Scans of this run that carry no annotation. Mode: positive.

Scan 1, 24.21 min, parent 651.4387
[
651.4378 <100%>
649.4505 <1%>
538.3032 <1%>
537.2974 <1%>
524.2840 <1%>
523.2819 <2%>
]

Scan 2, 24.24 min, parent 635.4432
[
635.4434 <100%>
620.4200 <1%>
607.4026 <1%>
606.4000 <6%>
605.3963 <13%>
580.3839 <1%>
579.3804 <1%>
578.3702 <1%>
577.3637 <1%>
575.3494 <1%>
563.3497 <1%>
547.3192 <1%>
401.2449 <1%>
387.2297 <1%>
377.2835 <1%>
359.2199 <1%>
244.1400 <1%>
243.1361 <6%>
228.1124 <2%>
226.9516 <2%>
90.9765 <1%>
]

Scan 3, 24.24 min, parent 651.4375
[
651.4383 <100%>
649.4506 <1%>
538.3034 <1%>
537.2966 <1%>
524.2843 <1%>
523.2820 <2%>
]

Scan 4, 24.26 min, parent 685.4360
[
685.4354 <100%>
]

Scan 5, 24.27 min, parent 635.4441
[
635.4432 <100%>
620.4204 <1%>
607.4018 <1%>
606.3996 <7%>
605.3956 <13%>
580.3849 <1%>
579.3799 <1%>
578.3693 <1%>
577.3640 <1%>
575.3497 <1%>
563.3493 <1%>
547.3163 <1%>
430.2845 <1%>
401.2451 <1%>
377.2847 <1%>
244.1404 <1%>
243.1351 <5%>
228.1119 <2%>
226.9517 <3%>
90.9767 <1%>
]

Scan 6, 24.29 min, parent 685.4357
[
685.7999 <1%>
685.4355 <100%>
]

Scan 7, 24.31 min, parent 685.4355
[
685.8005 <1%>
685.4359 <100%>
]

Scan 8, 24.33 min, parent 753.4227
[
751.5336 <60%>
687.4410 <10%>
686.4384 <47%>
685.4356 <100%>
495.2944 <2%>
94.0654 <10%>
88.1118 <2%>
]

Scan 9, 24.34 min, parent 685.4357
[
685.8023 <1%>
685.4353 <100%>
]

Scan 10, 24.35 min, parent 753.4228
[
751.5320 <29%>
687.4401 <11%>
686.4382 <54%>
685.4347 <100%>
94.0652 <6%>
88.1122 <3%>
]

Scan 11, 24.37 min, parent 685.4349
[
685.7955 <1%>
685.4346 <100%>
]

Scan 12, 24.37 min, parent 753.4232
[
751.5327 <24%>
687.4417 <12%>
686.4385 <48%>
685.4351 <100%>
94.0652 <13%>
]

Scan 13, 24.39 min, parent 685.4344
[
685.4352 <100%>
]

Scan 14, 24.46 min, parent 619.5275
[
619.5273 <100%>
617.5455 <4%>
323.2564 <12%>
]

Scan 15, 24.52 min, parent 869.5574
[
869.5577 <100%>
593.2755 <19%>
592.2646 <12%>
591.2604 <19%>
534.2589 <6%>
533.2543 <24%>
532.2440 <8%>
531.2383 <13%>
505.2245 <9%>
503.2447 <6%>
489.2286 <6%>
488.2525 <20%>
487.2497 <52%>
474.2406 <13%>
473.2335 <21%>
472.2265 <7%>
461.2324 <17%>
460.2245 <30%>
459.2541 <11%>
459.2174 <27%>
447.2185 <9%>
446.2444 <7%>
446.2101 <8%>
445.2377 <13%>
445.2024 <12%>
444.2317 <12%>
433.2394 <10%>
431.1866 <9%>
]

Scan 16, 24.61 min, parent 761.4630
[
761.4629 <100%>
505.2225 <5%>
473.2325 <5%>
461.2332 <14%>
460.2246 <16%>
459.2179 <7%>
447.2169 <10%>
446.2090 <8%>
445.2015 <16%>
434.2425 <6%>
433.2395 <11%>
432.1933 <8%>
431.1858 <8%>
419.2209 <5%>
101.0712 <5%>
]

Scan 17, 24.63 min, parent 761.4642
[
761.4647 <100%>
701.4447 <3%>
534.2615 <2%>
533.2551 <4%>
505.2226 <5%>
474.2372 <3%>
473.2347 <4%>
462.2367 <3%>
461.2331 <14%>
460.2269 <13%>
459.2186 <8%>
448.2217 <4%>
447.2172 <8%>
446.2088 <10%>
445.2386 <3%>
445.2017 <15%>
434.2436 <6%>
433.2380 <13%>
433.2010 <3%>
432.2295 <3%>
432.1921 <6%>
431.2228 <3%>
431.1870 <10%>
419.2214 <4%>
418.2141 <4%>
417.2070 <5%>
404.1965 <2%>
403.1914 <3%>
]

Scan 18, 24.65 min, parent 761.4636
[
761.4641 <100%>
701.4423 <3%>
533.2551 <3%>
505.2245 <5%>
474.2393 <3%>
473.2342 <4%>
462.2368 <4%>
461.2328 <12%>
460.2257 <14%>
459.2184 <9%>
448.2211 <3%>
447.2173 <10%>
446.2447 <3%>
446.2092 <11%>
445.2385 <3%>
445.2029 <17%>
434.2441 <5%>
433.2389 <13%>
433.2012 <3%>
432.2300 <2%>
432.1922 <6%>
431.2235 <4%>
431.1877 <11%>
419.2226 <5%>
418.2143 <4%>
417.2072 <6%>
405.2077 <3%>
403.1915 <4%>
]

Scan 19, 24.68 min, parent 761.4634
[
761.4630 <100%>
701.4417 <3%>
533.2546 <3%>
505.2230 <5%>
474.2386 <3%>
473.2329 <4%>
462.2357 <4%>
461.2317 <13%>
460.2250 <15%>
459.2176 <8%>
448.2215 <2%>
447.2165 <9%>
446.2441 <3%>
446.2080 <12%>
445.2391 <3%>
445.2021 <15%>
434.2430 <6%>
433.2384 <12%>
433.1996 <3%>
432.2286 <3%>
432.1914 <6%>
431.2229 <3%>
431.1866 <12%>
419.2220 <4%>
418.2133 <4%>
417.2068 <4%>
405.2062 <2%>
403.1917 <3%>
]

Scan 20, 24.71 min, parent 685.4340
[
685.4352 <100%>
683.5933 <2%>
619.5037 <1%>
323.1989 <1%>
]

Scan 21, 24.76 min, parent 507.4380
[
507.4380 <100%>
505.4566 <4%>
]

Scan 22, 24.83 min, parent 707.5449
[
707.5435 <100%>
707.4930 <10%>
]

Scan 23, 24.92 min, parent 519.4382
[
519.4376 <100%>
517.3704 <11%>
]

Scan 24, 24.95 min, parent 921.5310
[
921.5273 <10%>
905.5168 <6%>
904.5198 <11%>
903.5168 <18%>
645.2290 <8%>
644.2349 <17%>
643.2308 <34%>
642.2210 <7%>
628.2205 <10%>
627.2189 <38%>
626.2231 <34%>
625.2200 <100%>
539.2045 <6%>
538.2094 <5%>
537.2030 <15%>
523.1855 <5%>
522.1786 <6%>
521.1719 <5%>
519.1918 <5%>
509.1678 <5%>
507.1595 <5%>
495.1568 <5%>
494.1833 <4%>
493.1759 <7%>
487.2121 <5%>
478.1891 <4%>
464.1750 <4%>
429.2052 <4%>
]

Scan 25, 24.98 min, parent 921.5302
[
921.5272 <8%>
905.5129 <8%>
904.5200 <13%>
903.5175 <13%>
645.2303 <13%>
644.2343 <14%>
643.2311 <48%>
642.2242 <9%>
628.2225 <11%>
627.2194 <36%>
626.2245 <39%>
625.2209 <100%>
593.1949 <5%>
539.2028 <7%>
538.2079 <5%>
537.2049 <19%>
523.1881 <4%>
522.1823 <8%>
520.1670 <5%>
509.1722 <5%>
507.1584 <7%>
495.1580 <5%>
494.1853 <5%>
493.1785 <6%>
487.2122 <4%>
483.2171 <8%>
464.1764 <5%>
427.1915 <4%>
]

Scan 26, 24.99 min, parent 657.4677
[
655.5629 <5%>
591.4861 <7%>
590.4836 <42%>
589.4803 <100%>
90.9766 <17%>
]

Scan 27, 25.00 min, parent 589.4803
[
589.4807 <100%>
587.5363 <6%>
]

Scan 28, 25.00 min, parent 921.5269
[
921.5291 <5%>
905.5201 <8%>
904.5219 <11%>
903.5181 <20%>
645.2302 <12%>
644.2360 <15%>
643.2322 <40%>
642.2228 <7%>
628.2199 <11%>
627.2200 <38%>
626.2244 <42%>
625.2217 <100%>
539.2029 <5%>
538.2076 <8%>
537.2056 <17%>
523.1876 <8%>
522.1811 <9%>
520.1672 <7%>
519.1934 <5%>
507.1547 <6%>
506.1855 <5%>
497.1684 <5%>
493.1788 <8%>
483.2172 <8%>
478.1889 <5%>
464.1780 <6%>
449.1533 <6%>
441.2070 <6%>
]

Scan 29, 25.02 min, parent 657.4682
[
591.4868 <7%>
590.4836 <42%>
589.4806 <100%>
90.9769 <15%>
]

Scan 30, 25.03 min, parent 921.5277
[
921.5287 <8%>
905.5189 <6%>
904.5240 <13%>
903.5173 <16%>
646.2326 <4%>
645.2292 <14%>
644.2341 <16%>
643.2316 <41%>
642.2242 <8%>
628.2225 <14%>
627.2208 <37%>
626.2261 <46%>
625.2220 <100%>
539.2045 <4%>
538.2100 <7%>
537.2065 <14%>
524.1831 <4%>
523.1906 <5%>
522.1827 <5%>
508.1666 <4%>
507.1571 <6%>
504.1725 <6%>
495.1586 <4%>
494.1842 <5%>
483.2189 <5%>
478.1909 <4%>
464.1769 <5%>
427.1930 <5%>
]

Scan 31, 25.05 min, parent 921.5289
[
921.5268 <6%>
905.5191 <8%>
904.5203 <9%>
903.5179 <14%>
646.2339 <4%>
645.2305 <12%>
644.2338 <16%>
643.2318 <38%>
642.2231 <8%>
628.2213 <9%>
627.2196 <32%>
626.2242 <40%>
625.2207 <100%>
593.1923 <4%>
539.2025 <4%>
538.2086 <4%>
537.2047 <10%>
522.1823 <4%>
520.1646 <4%>
519.1935 <5%>
509.1756 <4%>
507.1553 <4%>
504.1690 <4%>
496.1641 <4%>
493.1793 <4%>
483.2178 <6%>
479.1633 <3%>
464.1767 <5%>
]

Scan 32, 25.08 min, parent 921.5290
[
921.5311 <8%>
905.5178 <7%>
904.5228 <7%>
903.5191 <17%>
646.2333 <4%>
645.2302 <12%>
644.2344 <14%>
643.2316 <34%>
642.2238 <6%>
628.2203 <9%>
627.2204 <27%>
626.2248 <38%>
625.2216 <100%>
593.1978 <4%>
539.2023 <4%>
538.2094 <6%>
537.2040 <10%>
523.1877 <6%>
522.1807 <6%>
521.1734 <4%>
519.1946 <5%>
514.2317 <4%>
509.1721 <5%>
507.1594 <5%>
496.1646 <4%>
493.1773 <5%>
483.2178 <7%>
478.1901 <4%>
]

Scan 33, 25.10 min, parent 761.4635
[
761.4626 <100%>
702.4436 <6%>
701.4410 <12%>
533.2545 <7%>
505.2232 <6%>
474.2389 <5%>
473.2334 <5%>
462.2345 <6%>
461.2310 <13%>
460.2254 <21%>
459.2177 <12%>
447.2159 <7%>
446.2073 <15%>
445.2345 <5%>
445.2018 <21%>
434.2420 <10%>
433.2381 <17%>
433.2006 <5%>
432.2313 <5%>
432.1914 <8%>
431.1857 <15%>
419.2226 <6%>
418.2127 <7%>
417.2068 <8%>
]

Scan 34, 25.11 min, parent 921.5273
[
921.5271 <7%>
906.5167 <5%>
905.5197 <8%>
904.5199 <9%>
903.5161 <18%>
646.2310 <5%>
645.2293 <16%>
644.2326 <17%>
643.2305 <39%>
642.2215 <6%>
628.2215 <9%>
627.2197 <29%>
626.2238 <43%>
625.2206 <100%>
539.2049 <5%>
538.2093 <6%>
537.2042 <13%>
523.1852 <6%>
522.1813 <8%>
521.1708 <5%>
519.1942 <6%>
509.1754 <7%>
507.1567 <5%>
504.1705 <4%>
495.1575 <5%>
494.1852 <5%>
493.1779 <5%>
483.2180 <6%>
]

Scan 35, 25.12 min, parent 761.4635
[
761.4633 <100%>
702.4467 <4%>
701.4417 <9%>
533.2526 <3%>
505.2222 <5%>
474.2387 <4%>
473.2338 <5%>
462.2345 <5%>
461.2325 <14%>
460.2252 <17%>
459.2181 <10%>
447.2159 <10%>
446.2439 <3%>
446.2086 <12%>
445.2353 <4%>
445.2015 <15%>
434.2416 <6%>
433.2382 <16%>
433.2005 <3%>
432.2300 <5%>
432.1905 <8%>
431.2228 <7%>
431.1858 <11%>
419.2222 <4%>
418.2130 <5%>
417.2065 <7%>
405.2071 <4%>
403.1902 <4%>
]

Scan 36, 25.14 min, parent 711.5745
[
711.5745 <100%>
636.4487 <6%>
595.3770 <6%>
]

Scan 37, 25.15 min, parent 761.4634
[
761.4626 <100%>
702.4457 <3%>
701.4417 <11%>
533.2546 <4%>
505.2226 <7%>
474.2404 <5%>
473.2338 <7%>
462.2347 <6%>
461.2310 <22%>
460.2243 <22%>
459.2172 <15%>
447.2170 <12%>
446.2444 <4%>
446.2069 <15%>
445.2386 <7%>
445.2014 <28%>
434.2417 <10%>
433.2374 <20%>
433.1971 <3%>
432.2283 <6%>
432.1913 <7%>
431.2222 <4%>
431.1852 <17%>
419.2222 <7%>
418.2123 <8%>
417.2060 <8%>
405.2089 <3%>
403.1911 <4%>
]

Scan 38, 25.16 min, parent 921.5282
[
921.5294 <7%>
905.5154 <8%>
904.5221 <10%>
903.5181 <18%>
645.2289 <14%>
644.2341 <14%>
643.2306 <37%>
642.2224 <8%>
628.2206 <10%>
627.2189 <34%>
626.2233 <41%>
625.2206 <100%>
593.1921 <4%>
539.2054 <7%>
538.2073 <6%>
537.2034 <13%>
523.1871 <4%>
522.1816 <6%>
521.1722 <4%>
519.1932 <5%>
509.1703 <4%>
507.1570 <4%>
495.1572 <4%>
494.1833 <4%>
493.1787 <5%>
483.2187 <6%>
470.2063 <4%>
464.1751 <6%>
]

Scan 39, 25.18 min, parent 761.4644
[
761.4636 <100%>
702.4467 <4%>
701.4402 <8%>
533.2534 <4%>
505.2236 <6%>
473.2323 <8%>
462.2367 <5%>
461.2318 <21%>
460.2253 <22%>
459.2184 <12%>
448.2216 <4%>
447.2162 <13%>
446.2448 <5%>
446.2078 <16%>
445.2395 <5%>
445.2024 <23%>
434.2407 <9%>
433.2390 <21%>
432.2312 <5%>
432.1908 <11%>
431.2229 <5%>
431.1869 <15%>
419.2226 <6%>
418.2132 <6%>
417.2064 <7%>
405.2055 <5%>
403.1901 <5%>
]

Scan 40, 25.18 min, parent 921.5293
[
921.5286 <8%>
905.5177 <8%>
904.5212 <8%>
903.5175 <15%>
645.2307 <12%>
644.2329 <14%>
643.2314 <40%>
642.2212 <6%>
628.2224 <11%>
627.2198 <35%>
626.2234 <38%>
625.2208 <100%>
593.1947 <4%>
539.2024 <5%>
538.2087 <5%>
537.2039 <12%>
523.1880 <7%>
522.1825 <7%>
521.1705 <4%>
519.1948 <4%>
509.1693 <4%>
507.1563 <5%>
495.1603 <4%>
494.1848 <5%>
493.1774 <5%>
483.2171 <5%>
478.1911 <4%>
464.1747 <5%>
]

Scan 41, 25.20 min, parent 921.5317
[
921.5275 <6%>
905.5164 <6%>
904.5200 <9%>
903.5165 <15%>
646.2332 <5%>
645.2304 <12%>
644.2328 <14%>
643.2303 <35%>
642.2235 <6%>
628.2207 <10%>
627.2189 <33%>
626.2225 <36%>
625.2201 <100%>
539.2041 <5%>
538.2084 <5%>
537.2042 <16%>
523.1861 <5%>
522.1798 <7%>
521.1708 <4%>
509.1703 <4%>
507.1584 <6%>
499.2085 <4%>
496.1651 <4%>
494.1836 <5%>
493.1797 <6%>
483.2173 <4%>
478.1928 <4%>
464.1747 <4%>
]

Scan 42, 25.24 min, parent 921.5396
[
921.5305 <6%>
905.5165 <8%>
904.5211 <10%>
903.5183 <19%>
645.2307 <13%>
644.2344 <13%>
643.2313 <34%>
642.2216 <6%>
628.2225 <13%>
627.2200 <35%>
626.2236 <41%>
625.2211 <100%>
539.2036 <4%>
538.2072 <4%>
537.2062 <13%>
523.1873 <6%>
522.1802 <6%>
509.1755 <5%>
507.1570 <7%>
504.1710 <4%>
495.1585 <4%>
494.1849 <5%>
493.1798 <4%>
483.2177 <4%>
478.1919 <4%>
464.1743 <4%>
449.1528 <3%>
427.1909 <3%>
]

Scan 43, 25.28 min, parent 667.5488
[
667.5480 <100%>
]

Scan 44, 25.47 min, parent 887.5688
[
887.5677 <100%>
534.2580 <4%>
533.2548 <9%>
506.2258 <4%>
505.2245 <9%>
491.2438 <4%>
487.2492 <4%>
474.2406 <4%>
473.2331 <6%>
462.2377 <7%>
461.2325 <22%>
460.2253 <26%>
459.2181 <21%>
448.2236 <4%>
447.2163 <9%>
446.2452 <3%>
446.2103 <10%>
445.2399 <4%>
445.2022 <10%>
434.2435 <6%>
433.2384 <10%>
433.1994 <3%>
432.2312 <3%>
432.1935 <6%>
431.2221 <3%>
431.1861 <7%>
418.2141 <3%>
]

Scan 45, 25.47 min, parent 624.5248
[
624.5260 <100%>
622.0296 <8%>
]

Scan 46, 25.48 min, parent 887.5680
[
887.5688 <100%>
534.2573 <5%>
533.2538 <10%>
519.2400 <3%>
506.2271 <4%>
505.2236 <11%>
487.2491 <4%>
474.2395 <5%>
473.2335 <8%>
462.2370 <6%>
461.2326 <21%>
460.2251 <23%>
459.2181 <21%>
448.2226 <4%>
447.2177 <10%>
446.2444 <3%>
446.2095 <9%>
445.2381 <5%>
445.2021 <11%>
434.2449 <5%>
433.2390 <11%>
433.2017 <4%>
432.2301 <3%>
432.1927 <5%>
431.2228 <3%>
431.1872 <9%>
419.2231 <4%>
417.2063 <3%>
]

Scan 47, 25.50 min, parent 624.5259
[
624.5264 <100%>
622.0290 <6%>
]

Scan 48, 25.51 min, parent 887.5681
[
887.5679 <100%>
534.2582 <3%>
533.2538 <7%>
506.2279 <3%>
505.2234 <10%>
487.2491 <3%>
477.2282 <2%>
475.2432 <2%>
474.2388 <4%>
473.2339 <7%>
462.2368 <5%>
461.2324 <18%>
460.2250 <23%>
459.2177 <18%>
448.2224 <3%>
447.2170 <10%>
446.2088 <8%>
445.2372 <3%>
445.2017 <10%>
435.2513 <3%>
434.2438 <6%>
433.2385 <9%>
433.1995 <2%>
432.2297 <3%>
432.1918 <4%>
431.1870 <8%>
419.2218 <2%>
417.2073 <3%>
]

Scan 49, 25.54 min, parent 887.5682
[
887.5668 <100%>
534.2581 <4%>
533.2542 <10%>
519.2382 <3%>
506.2250 <4%>
505.2236 <11%>
487.2488 <4%>
474.2394 <5%>
473.2328 <8%>
462.2351 <6%>
461.2313 <24%>
460.2240 <30%>
459.2172 <24%>
448.2209 <4%>
447.2167 <12%>
446.2076 <10%>
445.2375 <6%>
445.2014 <15%>
435.2524 <3%>
434.2430 <8%>
433.2379 <12%>
433.1985 <4%>
432.2295 <3%>
432.1912 <5%>
431.2212 <4%>
431.1861 <11%>
419.2216 <3%>
417.2056 <4%>
]

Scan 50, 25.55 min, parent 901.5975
[
870.5582 <13%>
869.5560 <17%>
624.2902 <24%>
623.2853 <58%>
622.2780 <11%>
592.2637 <36%>
591.2601 <100%>
563.2643 <12%>
549.2474 <8%>
531.2388 <13%>
515.2439 <10%>
504.2477 <11%>
503.2438 <27%>
488.2185 <8%>
487.2102 <9%>
485.2343 <10%>
477.2231 <13%>
476.2180 <37%>
475.2123 <56%>
461.2323 <8%>
461.1959 <11%>
460.2235 <13%>
459.2168 <11%>
457.2381 <10%>
447.2191 <10%>
444.2297 <10%>
430.2140 <13%>
429.2073 <8%>
]

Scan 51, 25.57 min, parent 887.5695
[
887.5681 <100%>
885.5524 <3%>
870.5657 <5%>
534.2586 <4%>
533.2549 <11%>
506.2267 <3%>
505.2235 <8%>
487.2502 <3%>
474.2384 <5%>
473.2342 <8%>
462.2362 <5%>
461.2321 <20%>
460.2250 <27%>
459.2185 <21%>
448.2225 <4%>
447.2178 <11%>
446.2088 <10%>
445.2384 <3%>
445.2023 <13%>
435.2518 <3%>
434.2441 <5%>
433.2386 <11%>
433.2019 <3%>
432.2302 <3%>
432.1925 <5%>
431.2241 <3%>
431.1866 <9%>
417.2068 <3%>
]

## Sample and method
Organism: Pseudo-nitzschia multistriata
MS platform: Bruker Daltonics maXis series
Preparation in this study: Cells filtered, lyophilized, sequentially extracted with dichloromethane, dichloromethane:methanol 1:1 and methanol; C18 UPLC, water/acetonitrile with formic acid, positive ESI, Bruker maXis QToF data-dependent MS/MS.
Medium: artificial sea water
Material: cell pellet endo-metabolites
Data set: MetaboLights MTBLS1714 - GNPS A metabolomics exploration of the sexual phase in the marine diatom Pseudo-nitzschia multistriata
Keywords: GNPS Metabolomics MetaboLights
